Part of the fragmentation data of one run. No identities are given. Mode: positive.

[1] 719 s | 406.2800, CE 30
72.3596 60
88.1121 100
115.4991 52
142.2458 62
186.0484 56

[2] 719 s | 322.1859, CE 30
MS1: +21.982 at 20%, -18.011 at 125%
63.9015 100
93.9538 93
112.8647 88
155.1805 93
233.0201 99

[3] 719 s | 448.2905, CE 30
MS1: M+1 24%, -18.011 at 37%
60.3353 24
63.1884 20
76.4019 19
88.1119 100
97.6476 23
239.4863 22

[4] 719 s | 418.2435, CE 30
59.0600 53
88.1120 100
128.1100 52
207.8076 53

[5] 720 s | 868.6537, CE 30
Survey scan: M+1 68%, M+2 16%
139.1232 6
184.0731 100
185.0773 6
335.0897 6
568.6585 6
811.5955 8

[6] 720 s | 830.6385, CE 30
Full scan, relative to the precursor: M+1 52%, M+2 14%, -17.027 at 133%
161.0976 6
184.0733 100
647.4952 12
772.5815 9

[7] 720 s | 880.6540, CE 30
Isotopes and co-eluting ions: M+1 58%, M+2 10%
143.0554 4
184.0734 100
332.2100 5
646.7416 4
655.1329 5
822.6051 8

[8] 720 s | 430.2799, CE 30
56.8400 29
69.3612 33
71.3916 32
88.1121 100
94.3821 39
101.4803 34
102.1275 37

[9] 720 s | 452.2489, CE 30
50.4402 70
69.3955 66
71.1573 72
76.2675 73
83.3702 69
92.2149 69
95.7810 79
101.5576 74
221.4558 70
227.3073 62
239.1472 100
269.0240 67

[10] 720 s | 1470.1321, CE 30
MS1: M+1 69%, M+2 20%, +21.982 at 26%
184.0731 100
185.0766 16
587.5115 11
1352.7719 11

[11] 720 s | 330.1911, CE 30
91.4312 100
142.3552 89

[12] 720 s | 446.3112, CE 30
50.5767 35
54.3190 33
66.2473 39
86.4409 49
88.1121 100
116.6214 38
142.3021 36
160.8180 35

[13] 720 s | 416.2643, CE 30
88.1120 100
95.0351 42
128.1364 45
241.8383 47
386.0288 46

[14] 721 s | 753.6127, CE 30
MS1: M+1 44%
86.0963 2
184.0734 100

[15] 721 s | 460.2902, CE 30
88.1119 88
119.0850 67
159.0650 100
200.0560 52
383.3189 69

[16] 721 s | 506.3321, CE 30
88.1118 100
97.0645 56
99.0445 42
244.8587 44
250.2530 89
387.6730 39

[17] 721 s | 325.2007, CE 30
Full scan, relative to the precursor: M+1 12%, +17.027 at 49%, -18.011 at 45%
59.9496 97
123.0793 98
177.1900 100
199.6697 97
202.5002 93

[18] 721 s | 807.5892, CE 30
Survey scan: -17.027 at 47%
86.0969 8
146.9814 15
184.0728 100
187.1797 9
591.5345 11
623.4977 7
624.5009 15

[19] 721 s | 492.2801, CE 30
59.0604 71
88.1125 51
99.0434 68
102.1276 100
183.1197 46
222.8210 59

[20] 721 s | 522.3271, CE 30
56.9632 15
234.9733 17
382.3680 33
422.3987 100
494.1211 20

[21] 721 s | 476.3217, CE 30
51.3895 45
51.8275 49
59.0605 100
63.2796 37
90.8056 45
274.8427 46
306.7621 48

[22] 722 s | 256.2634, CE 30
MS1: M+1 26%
109.6725 20
123.0805 24
216.3247 22
243.5697 20
256.2625 100

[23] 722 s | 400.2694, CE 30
63.2546 68
74.2228 73
88.1121 100
102.1287 77
103.6508 57
113.8028 64
132.5677 64

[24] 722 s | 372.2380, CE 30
88.1121 100
217.6256 43
337.7941 39

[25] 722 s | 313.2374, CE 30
71.9927 77
161.1466 85
181.0839 100
271.8049 79

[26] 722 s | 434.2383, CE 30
59.0603 58
88.1119 100
123.0817 41
224.7766 44

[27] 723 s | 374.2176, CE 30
75.9738 54
88.1118 100
134.1764 53
200.8094 52
229.9409 59
366.8603 50

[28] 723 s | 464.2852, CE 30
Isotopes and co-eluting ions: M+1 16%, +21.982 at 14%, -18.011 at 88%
53.2405 60
74.0964 100
115.3931 51
116.2914 52
200.5089 59
317.0004 64
455.1728 64

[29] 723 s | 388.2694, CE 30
58.1206 18
62.5652 18
65.6246 19
87.3587 18
88.1117 100
124.5347 18
132.3303 19
165.4752 18
172.5826 19
190.1785 21
243.3475 20

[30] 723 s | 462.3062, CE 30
66.5896 42
67.7871 47
82.3725 44
88.1119 100
102.1272 53
190.5151 44

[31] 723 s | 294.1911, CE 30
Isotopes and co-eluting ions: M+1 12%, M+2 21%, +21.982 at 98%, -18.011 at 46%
88.0234 95
134.1784 80
153.8179 78
160.9593 91
201.9095 100

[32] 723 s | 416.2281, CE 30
50.9078 66
88.1119 100
102.1273 71
353.8543 68

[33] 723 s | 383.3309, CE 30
65.9171 17
75.3895 18
83.4765 18
93.8197 19
188.2866 19
383.3290 100

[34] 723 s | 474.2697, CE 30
59.0603 58
88.1119 100
132.8977 40
186.8089 36
259.8533 33

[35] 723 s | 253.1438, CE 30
59.0723 61
79.3520 50
101.5426 58
115.4411 56
132.3157 54
146.1196 67
193.1238 100
209.5741 61

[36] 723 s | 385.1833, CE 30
88.0694 44
88.1121 78
91.9630 44
97.0643 100
109.0648 84

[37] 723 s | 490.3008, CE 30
88.1120 100
202.9544 50
278.7342 55
298.3228 50

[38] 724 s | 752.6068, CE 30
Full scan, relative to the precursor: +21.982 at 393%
86.0961 2
184.0732 100

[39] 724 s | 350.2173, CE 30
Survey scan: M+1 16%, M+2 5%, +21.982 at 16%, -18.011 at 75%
70.3079 89
85.1461 99
90.7995 95
100.6664 97
316.4597 100

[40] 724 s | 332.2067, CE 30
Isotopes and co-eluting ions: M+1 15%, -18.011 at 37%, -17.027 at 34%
54.1698 57
85.0450 53
88.1119 100
119.5597 50
175.7384 43
301.3584 46

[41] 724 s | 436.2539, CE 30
71.0855 19
129.9633 18
149.0230 100
167.0336 55

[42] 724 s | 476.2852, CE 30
59.0603 92
88.1119 100
96.8695 77
101.0593 86
154.1487 89
197.8878 80

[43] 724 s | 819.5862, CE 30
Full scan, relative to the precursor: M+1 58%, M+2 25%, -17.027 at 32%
146.9821 39
184.0739 43
233.0417 21
329.7162 24
592.4252 27
603.5388 100

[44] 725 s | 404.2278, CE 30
59.0605 50
60.0807 51
88.1120 100
185.8546 47

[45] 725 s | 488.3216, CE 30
57.8598 59
66.3054 72
88.1120 100
93.7778 55
113.0593 71
114.0415 61
122.4477 58
169.4555 60
215.5642 64

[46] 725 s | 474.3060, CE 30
59.0604 40
68.1845 34
70.5456 35
88.1120 100
128.3423 33
173.2563 41

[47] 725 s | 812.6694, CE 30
86.0961 4
184.0731 100
185.0766 23
186.0778 9

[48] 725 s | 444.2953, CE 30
57.0539 33
59.0220 34
88.1122 100
292.1184 31
347.7448 36

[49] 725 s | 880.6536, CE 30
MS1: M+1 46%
98.1118 4
184.0732 100
380.4605 3
418.0646 4
802.5309 4
822.6090 9

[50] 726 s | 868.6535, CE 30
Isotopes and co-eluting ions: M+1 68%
91.0670 5
184.0731 100
186.2192 5
294.2213 5

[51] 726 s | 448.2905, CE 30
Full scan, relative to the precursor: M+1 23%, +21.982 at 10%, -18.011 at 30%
74.0964 17
88.1119 100
113.9489 16
249.9310 19

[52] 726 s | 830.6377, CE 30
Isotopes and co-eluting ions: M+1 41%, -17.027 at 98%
129.8974 6
130.0792 7
184.0732 100
315.9126 6
502.2610 6

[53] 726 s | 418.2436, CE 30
59.0605 67
88.1119 100
102.1272 63
117.0986 66
171.9367 59

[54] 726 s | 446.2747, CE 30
58.8348 29
72.6782 28
88.1122 100
100.8533 26
107.4795 27
118.5322 28
150.0904 29
270.6373 27

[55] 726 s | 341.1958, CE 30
122.2025 94
320.2845 100

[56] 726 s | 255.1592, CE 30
70.0120 100
95.6387 88
114.6232 97
205.6979 91
216.0750 89
234.0718 98

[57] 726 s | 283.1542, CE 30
54.1369 72
62.2350 79
70.4041 77
212.4048 100
241.2726 80
269.8383 76

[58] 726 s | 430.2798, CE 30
88.1121 100
248.2868 34
273.2184 35
310.9095 33
397.3589 42

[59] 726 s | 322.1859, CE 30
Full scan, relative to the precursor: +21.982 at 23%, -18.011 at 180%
51.0546 80
76.2156 94
81.7355 97
84.8859 100
96.6872 89
102.7020 90
103.1936 88
269.5650 84
275.3686 91

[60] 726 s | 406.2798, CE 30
67.0196 65
88.1119 100
97.0641 91
99.9306 75
124.1320 71
211.8893 91
393.6680 81

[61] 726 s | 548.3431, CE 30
63.0950 81
89.9457 83
161.1715 94
309.2406 82
408.4552 87
443.2870 100

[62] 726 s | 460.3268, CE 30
59.0604 50
88.1121 76
102.1275 75
119.0856 49
159.0652 100
301.9496 41
383.3171 72

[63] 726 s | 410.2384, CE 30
50.5805 96
53.9493 100
59.7413 92
60.1647 88
112.5100 86
158.1398 88
191.4554 85
215.9324 85

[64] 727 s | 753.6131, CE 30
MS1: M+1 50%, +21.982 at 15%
86.0963 3
184.0734 100

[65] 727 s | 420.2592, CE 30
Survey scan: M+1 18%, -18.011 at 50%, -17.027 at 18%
59.0605 100
66.9961 95
74.0967 97
88.1117 100
335.2751 100

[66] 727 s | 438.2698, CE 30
54.6231 59
64.3580 60
89.0598 100
133.0857 96
153.8439 54

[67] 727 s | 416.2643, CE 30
51.5420 29
64.5937 32
88.1119 100
225.0454 32

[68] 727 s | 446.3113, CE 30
59.0605 38
67.9499 26
88.1120 100
102.1277 27
408.1202 26

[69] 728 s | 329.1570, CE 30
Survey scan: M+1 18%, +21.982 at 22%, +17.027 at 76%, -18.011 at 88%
77.9597 98
235.4015 100

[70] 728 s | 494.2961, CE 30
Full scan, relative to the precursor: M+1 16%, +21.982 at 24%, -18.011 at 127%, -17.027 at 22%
57.3367 77
89.0935 73
123.6967 80
157.1548 100
193.7452 78

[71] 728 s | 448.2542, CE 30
50.0235 13
50.5458 14
88.1117 100
90.3225 12
97.0644 21
238.3073 15
251.6516 16

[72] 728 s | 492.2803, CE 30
59.0604 100
88.1118 53
102.1277 96
130.0390 42

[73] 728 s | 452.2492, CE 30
89.0598 98
133.0855 90
169.9537 77
239.1481 100
430.2812 84

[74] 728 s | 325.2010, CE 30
75.5473 63
121.1007 100
123.0803 71
147.7628 57

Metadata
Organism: Caenorhabditis elegans
MS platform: Thermo Orbitrap ID-X Tribrid
Time: day 1 adult
Method: positive mode lipidomics, C18
Genotype: osm-8(dr170) mutant
Material: whole worms (day 1 adults)
Medium: NGM plates with OP50, 51 mM NaCl
This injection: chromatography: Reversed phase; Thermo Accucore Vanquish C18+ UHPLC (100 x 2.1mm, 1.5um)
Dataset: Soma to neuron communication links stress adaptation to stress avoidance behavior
